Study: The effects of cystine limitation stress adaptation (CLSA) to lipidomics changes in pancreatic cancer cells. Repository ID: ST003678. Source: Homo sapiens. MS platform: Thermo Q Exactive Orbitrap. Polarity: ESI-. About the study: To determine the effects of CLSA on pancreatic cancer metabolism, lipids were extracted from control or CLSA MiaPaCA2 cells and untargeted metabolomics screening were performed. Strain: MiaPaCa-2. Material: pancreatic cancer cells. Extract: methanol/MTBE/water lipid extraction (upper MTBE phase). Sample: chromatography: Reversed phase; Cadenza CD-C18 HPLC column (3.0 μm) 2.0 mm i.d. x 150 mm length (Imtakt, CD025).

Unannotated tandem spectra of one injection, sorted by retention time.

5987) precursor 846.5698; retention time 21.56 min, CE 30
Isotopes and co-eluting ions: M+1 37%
Product m/z      Height
    65.9463          22
    85.1158          24
   110.9932          24
   241.1262          26
   254.8035          22
   281.2488          34
   285.1407          28
   285.2589          57
   314.7820          24
   329.2490         999
   330.2516          42
   357.2784          33
   382.0184          22
   397.2450          26
   405.8821          23
   448.3181          29
   466.3314         115
   707.1293          27
   760.8643          28
   813.2543          30

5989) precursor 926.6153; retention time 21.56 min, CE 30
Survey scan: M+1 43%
Product m/z      Height
   112.9867         999
   281.2489          26
   309.2806          27
   592.7262          21

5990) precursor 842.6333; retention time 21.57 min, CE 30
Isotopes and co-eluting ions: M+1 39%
Product m/z      Height
   145.8417          21
   255.2330          78
   281.2492          23
   305.2493          73
   306.2522          25
   333.2802         999
   334.2834          31
   361.9159          24
   420.3870          21
   448.3206          21
   466.3314          65
   540.7646          21
   641.7828          21
   662.8058          24
   809.1279          25
   827.3636          21

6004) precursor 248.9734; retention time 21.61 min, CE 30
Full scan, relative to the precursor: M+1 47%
Product m/z      Height
   103.9213          13
   112.9869           8
   228.9897           6
   248.9734         999

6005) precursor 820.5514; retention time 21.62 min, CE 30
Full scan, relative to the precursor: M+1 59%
Product m/z      Height
    59.0137          27
    78.9596          28
   197.9118          21
   216.7488          20
   223.0177          20
   259.2426          41
   276.2281          21
   282.7124          21
   303.2332         999
   331.2638          23
   408.4524          26
   448.3207          37
   458.4272          25
   466.3307         152
   797.3629          23

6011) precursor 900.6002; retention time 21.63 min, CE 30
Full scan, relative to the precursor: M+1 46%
Product m/z      Height
    81.0597          25
   108.9244          26
   112.9867         999
   125.1306          26
   138.9271          30
   148.1492          28
   149.9459          27
   154.9000          26
   168.9526          25
   375.4294          27
   410.8225          27
   477.9309          34
   645.3675          26
   809.9302          37

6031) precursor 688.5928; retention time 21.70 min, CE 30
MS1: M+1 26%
Product m/z      Height
    88.9714         857
   187.8943         683
   207.0481         691
   299.6997         743
   388.3582         999
   484.3394         778
   535.2297         940
   549.3871         730
   658.6867         846

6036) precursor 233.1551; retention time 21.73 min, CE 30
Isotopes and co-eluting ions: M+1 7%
Product m/z      Height
    83.0507          19
   233.1550         999

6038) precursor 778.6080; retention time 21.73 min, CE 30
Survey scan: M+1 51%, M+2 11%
Product m/z      Height
   255.2332         890
   269.2487         999
   285.2588          55
   329.2490         431
   333.2802          83
   448.3190          77
   466.3307         144
   480.3461          60

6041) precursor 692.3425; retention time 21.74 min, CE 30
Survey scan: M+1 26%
Product m/z      Height
    75.0505          28
    76.0081          22
    78.0875          22
    91.0695          27
    92.0003          24
   120.9539          25
   195.7870          26
   227.8776          40
   292.7241          27
   321.8083          29
   334.1459          25
   365.3780          25
   367.3356          29
   367.3585         999
   368.3629          34
   417.1738          27
   448.5320          27

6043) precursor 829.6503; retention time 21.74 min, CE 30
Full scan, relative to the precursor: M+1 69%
Product m/z      Height
    78.9594         322
    81.9304          39
   168.0440         999
   172.1825          47
   215.9444          37
   278.7303          37
   281.2484         293
   308.1970          42
   501.8049          42
   678.3113          39
   769.6284         783
   770.6287          45
   792.3801          47

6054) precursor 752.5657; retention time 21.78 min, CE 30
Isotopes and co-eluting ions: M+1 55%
Product m/z      Height
   196.0390          25
   259.2432          29
   303.2334         340
   307.2649          25
   331.2655          29
   333.2803         999
   333.3012          23
   334.2839          52
   418.2733          21
   436.2844          28
   448.3193          29
   466.3321          51

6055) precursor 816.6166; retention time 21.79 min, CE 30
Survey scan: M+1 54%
Product m/z      Height
   144.8784          59
   165.1484          66
   251.8782          72
   279.2328         999
   281.2487         285
   307.2649         719
   378.1340          72
   439.7186          73
   787.6537          77

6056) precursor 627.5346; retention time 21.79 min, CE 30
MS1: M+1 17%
Product m/z      Height
    61.9882         999
   113.0691          46
   490.5421          61
   495.5860          56
   575.1414          61

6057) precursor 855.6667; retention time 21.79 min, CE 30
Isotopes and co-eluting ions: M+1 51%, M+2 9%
Product m/z      Height
    78.9594         302
   168.0439         999
   173.8499          22
   175.1642          23
   200.2340          24
   223.1112          21
   228.0303          34
   228.2284          22
   264.8622          25
   284.2677          23
   391.1358          25
   402.1724          25
   449.9492          23
   485.7827          24
   522.0715          24
   550.1139          24
   738.4822          25
   783.1119          23
   795.6437         741
   796.6453         148

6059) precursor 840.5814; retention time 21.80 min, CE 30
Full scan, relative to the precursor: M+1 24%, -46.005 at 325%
Product m/z      Height
    75.9409          42
    78.9594         383
    84.9139          41
   110.0831          40
   152.9967         462
   226.8657          44
   227.8927          60
   272.1475          41
   283.2643         999
   284.2671          49
   305.2488         201
   333.2799         302
   387.0268          45
   415.1370          43
   419.2579          67
   433.7043          47
   437.2686          48
   566.7258          44
   606.9080          45
   607.0944          47
   693.5134          46

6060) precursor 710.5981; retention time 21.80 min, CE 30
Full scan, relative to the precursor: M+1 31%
Product m/z      Height
    70.0039          71
    87.0094         777
   102.8645          73
   127.0410         135
   144.9930         135
   145.0515         999
   466.3006          82
   603.7295          82
   632.6035          80

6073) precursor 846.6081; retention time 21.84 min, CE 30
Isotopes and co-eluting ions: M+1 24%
Product m/z      Height
    59.0016          66
    61.9882          64
    75.0132          63
   112.9867         138
   303.2339         106
   323.0535          62
   329.2490         999
   337.3112         820
   504.0743          72
   656.9499          68
   694.8752          83
   758.5516          71

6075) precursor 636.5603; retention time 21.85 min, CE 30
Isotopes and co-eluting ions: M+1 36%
Product m/z      Height
    94.9429         470
   102.0448         460
   105.8973         515
   207.8138         499
   227.7857         560
   336.3283         999
   341.6883         480
   411.3905         559
   427.9763         592
   527.2188         476

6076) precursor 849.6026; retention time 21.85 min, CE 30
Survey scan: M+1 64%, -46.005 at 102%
Product m/z      Height
    61.8989          20
    61.9883         999
    81.9086          21
   281.2484          90
   345.1988          24
   472.3497          24
   477.3557          25

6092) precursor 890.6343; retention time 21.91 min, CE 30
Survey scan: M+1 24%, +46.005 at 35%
Product m/z      Height
    67.9399         198
    79.0032         223
   131.1147         216
   132.1317         185
   229.1958         300
   283.2434         273
   286.2465         231
   327.2329         999
   331.1100         223
   520.3773         765
   818.7075         234
   835.5805         286

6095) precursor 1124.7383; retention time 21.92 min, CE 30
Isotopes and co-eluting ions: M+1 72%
Product m/z      Height
    89.0251         678
    99.0098          80
   101.0255         999
   112.1543          72
   113.0254         309
   118.8343          78
   119.0360         334
   143.0359         447
   161.0463         489
   179.0567         449
   221.0670         851
   228.1009          97
   263.0772          81
   273.2709         101
   382.1235          91
   404.1471          81
   461.7015          90
   513.7714          86
   553.2976          84
   592.5698         632
   754.6263          89
   863.2285         112
   889.1388          85
   905.9500          84
  1003.3931          88
  1003.9083          91
  1054.0931          88

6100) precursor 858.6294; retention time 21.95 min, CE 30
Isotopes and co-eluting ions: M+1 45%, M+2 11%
Product m/z      Height
    78.9593          70
   168.0440         191
   224.0699          23
   253.2173          22
   255.2330         408
   281.2487         412
   283.2643         391
   307.2644         999
   308.2670          25
   309.2804         202
   335.2958         430
   798.6561          80

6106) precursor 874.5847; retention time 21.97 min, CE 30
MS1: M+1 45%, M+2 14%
Product m/z      Height
   112.9867         999

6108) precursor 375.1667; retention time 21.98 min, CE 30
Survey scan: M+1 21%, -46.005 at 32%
Product m/z      Height
    57.0344         999
    66.0827         722
    66.9961         756
   115.9863         861
   127.8837         827
   182.2103         812
   204.0868         826
   257.2249         792
   288.1858         855
   338.9850         867
   373.1021         908

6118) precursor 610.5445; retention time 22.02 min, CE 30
Product m/z      Height
    92.9416         772
    95.1260         644
   100.0397         694
   290.0468         801
   344.2706         839
   387.3484         863
   413.9832         762
   470.9262         999
   598.0842         758

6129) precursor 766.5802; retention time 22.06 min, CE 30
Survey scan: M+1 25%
Product m/z      Height
    66.0294          55
   100.1347          51
   103.9638          61
   210.1787          54
   226.0677          49
   255.2334          75
   257.8967          52
   303.2330         999
   331.2646         116
   353.1993          51
   399.7502          68
   408.7908          56
   480.3463          95
   752.0027          67

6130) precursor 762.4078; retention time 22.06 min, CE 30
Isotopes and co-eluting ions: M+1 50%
Product m/z      Height
    60.9378         889
   117.9748         976
   291.9059         852
   314.6768         903
   334.2484         902
   495.6889         999

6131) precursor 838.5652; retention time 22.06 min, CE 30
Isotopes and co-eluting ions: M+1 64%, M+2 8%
Product m/z      Height
    71.0800          20
   129.8622          25
   196.0386          24
   240.2394          22
   253.2171          28
   281.2487         999
   287.2004          22
   309.2803         346
   450.3843          20
   583.9443          25
   618.0139          23
   624.1623          21
   642.8002          23
   825.3336          22

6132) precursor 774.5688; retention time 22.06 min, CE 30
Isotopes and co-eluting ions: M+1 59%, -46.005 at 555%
Product m/z      Height
    64.0357          25
    78.9594         269
   125.1136          24
   199.0332          36
   248.2000          28
   281.2486          62
   282.2520         101
   283.2556          29
   285.0807          25
   321.1400          26
   337.9836          27
   405.2779         999
   423.2883         135
   495.0635          28
   509.9264          26
   525.1115          27
   530.8788          31
   633.8502          27
   735.5960          29

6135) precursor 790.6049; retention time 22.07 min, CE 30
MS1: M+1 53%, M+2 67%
Product m/z      Height
   241.7915         121
   253.2168         999
   255.2328         450
   281.2484         559
   309.2763         113
   329.2479         161
   445.7648         111
   446.6655         115

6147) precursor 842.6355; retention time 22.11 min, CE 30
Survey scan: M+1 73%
Product m/z      Height
    63.9991          56
    95.8743          52
    98.1321          53
   162.8831          53
   231.0414          61
   274.7988          50
   305.2489         999
   333.2794         203
   436.5238          68
   523.2117          51
   637.1340          66
   709.7827          61

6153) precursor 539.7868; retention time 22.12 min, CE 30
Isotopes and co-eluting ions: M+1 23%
Product m/z      Height
    68.8878         999
    81.0810          91
    89.0508          81
   146.9394         112
   205.7604          96
   292.3224          90
   353.3058          88
   415.4572          84

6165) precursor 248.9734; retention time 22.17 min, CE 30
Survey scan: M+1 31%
Product m/z      Height
   103.9213          16
   112.9867          39
   160.9916           6
   248.9733         999

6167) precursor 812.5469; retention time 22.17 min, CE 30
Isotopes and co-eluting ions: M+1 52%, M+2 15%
Product m/z      Height
   140.0126          42
   255.2327          79
   281.2487         999
   282.2523          22
   283.2643         317
   309.2808          43
   480.3084          23

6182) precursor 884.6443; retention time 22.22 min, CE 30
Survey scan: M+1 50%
Product m/z      Height
    67.0477          30
   120.8595          32
   168.0439          54
   224.0698          57
   255.2331         876
   271.9176          37
   279.2332          42
   281.2487          39
   283.2644         150
   307.0958          36
   333.2803         372
   361.3117         999
   366.1179          31

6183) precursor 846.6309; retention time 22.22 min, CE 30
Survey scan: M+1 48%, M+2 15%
Product m/z      Height
   112.9866         249
   185.9224          42
   269.2484         544
   281.2487         999
   297.2800         274
   305.2615          49
   309.2799         179
   313.6934          58
   433.9895          43
   540.6246          48
   702.7279          52
   726.9477          61
   737.9492          48
   748.4106          53
   764.7514          50
   789.9734          55
   800.6089          58

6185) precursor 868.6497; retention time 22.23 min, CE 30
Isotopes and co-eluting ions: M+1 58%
Product m/z      Height
   331.2645         999
   332.2679          76
   356.8055          21
   359.2957         180
   476.3522          68
   494.3627         136
   656.7389          21

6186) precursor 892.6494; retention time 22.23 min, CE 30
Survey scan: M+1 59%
Product m/z      Height
    68.9468         388
    68.9488         348
   212.0353          55
   229.1964          68
   283.2431         744
   303.2333         313
   327.2330         999
   328.2339          79
   358.0055          62
   365.3418          88
   504.3828         263
   522.3921         392
   605.6327          64
   739.0963          65
   803.6861          77

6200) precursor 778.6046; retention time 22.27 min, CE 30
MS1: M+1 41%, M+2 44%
Product m/z      Height
   241.2176          98
   255.2331         999
   269.2487          64
   331.2651          96
   462.3358          33
   480.3468          67

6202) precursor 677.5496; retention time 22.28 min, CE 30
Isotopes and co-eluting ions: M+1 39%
Product m/z      Height
    68.9957         308
   112.9866         999
   150.1075          39
   307.0824          42
   356.1049          46

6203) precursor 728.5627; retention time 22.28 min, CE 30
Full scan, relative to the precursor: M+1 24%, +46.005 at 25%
Product m/z      Height
    57.9540          67
    96.0302          76
   196.9538          73
   224.0085          77
   263.9842          77
   279.2332         613
   281.2487         108
   307.2644         999
   392.1734          78
   532.3835          77
   639.8347          85

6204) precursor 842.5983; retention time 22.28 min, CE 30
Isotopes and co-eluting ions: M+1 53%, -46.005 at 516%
Product m/z      Height
    66.0517          37
    78.9593         289
    83.9789          41
    88.9026          40
    96.9610          79
   152.9968         426
   281.2487         524
   283.2638          53
   289.7425          43
   305.2484          66
   305.9272          40
   309.2802          71
   337.3115         999
   365.3436          50
   386.3692          47
   473.3041          65
   591.9689          46
   671.3578          41

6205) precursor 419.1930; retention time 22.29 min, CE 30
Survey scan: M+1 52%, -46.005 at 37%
Product m/z      Height
    53.0156         671
    95.8884         686
    99.0365         645
    99.0463         999
   163.9088         775
   266.9860         911
   350.0271         865
   382.4710         864

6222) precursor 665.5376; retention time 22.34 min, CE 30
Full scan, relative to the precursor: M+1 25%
Product m/z      Height
    57.0319         796
    70.9213         818
    86.9214         999
    87.8666         760
   100.9421         820
   165.0713         842
   224.9318         817
   225.1751         881
   227.7859         875
   269.8397         829
   507.4874         875
   507.5251         865
   550.3583         787

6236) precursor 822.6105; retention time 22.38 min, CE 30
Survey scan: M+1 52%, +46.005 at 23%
Product m/z      Height
    58.9217          53
    78.9594          60
    86.9293          65
   165.8371          50
   233.8333          68
   243.8104          58
   253.2175          88
   279.2328         281
   281.2485         999
   305.2485         132
   333.2805         611
   357.2836          54
   361.3116         336
   406.3128          58
   438.2985          69

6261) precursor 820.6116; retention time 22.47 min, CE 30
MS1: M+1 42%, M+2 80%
Product m/z      Height
    71.0455          42
    71.0472          39
    97.0683          30
   100.9229          27
   156.8612          33
   168.0437          46
   255.2331         732
   256.2370          37
   262.8551          30
   269.2484         999
   283.2646         357
   297.2799         338

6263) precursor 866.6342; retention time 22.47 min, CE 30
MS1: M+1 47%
Product m/z      Height
    78.9593          35
   115.9218         113
   119.8937          27
   128.9603          21
   153.0173          24
   156.0893          25
   158.9758          29
   170.1013          21
   233.2810          27
   259.2438          40
   303.2331         999
   304.2367          35
   305.2687          24
   347.7808          23
   464.7586          29
   488.3358          26
   502.3671          51
   520.3766         108
   792.7529          24
   794.1945          24
   817.7649          23

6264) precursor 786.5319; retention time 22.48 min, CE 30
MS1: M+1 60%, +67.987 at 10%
Product m/z      Height
   140.0126          23
   255.2330         999
   283.2644         318
   301.1307          25

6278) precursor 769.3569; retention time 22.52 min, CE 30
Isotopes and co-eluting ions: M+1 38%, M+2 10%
Product m/z      Height
    61.9882         999
   321.2793          22
   333.2796          42

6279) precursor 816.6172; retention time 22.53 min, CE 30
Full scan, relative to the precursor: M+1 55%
Product m/z      Height
    78.9594         164
   152.9967         245
   255.2334         101
   281.2487         286
   283.2642         291
   309.2801         999
   337.3112         124
   419.2570          59
   437.2666          26
   446.3033          21
   464.3145          48
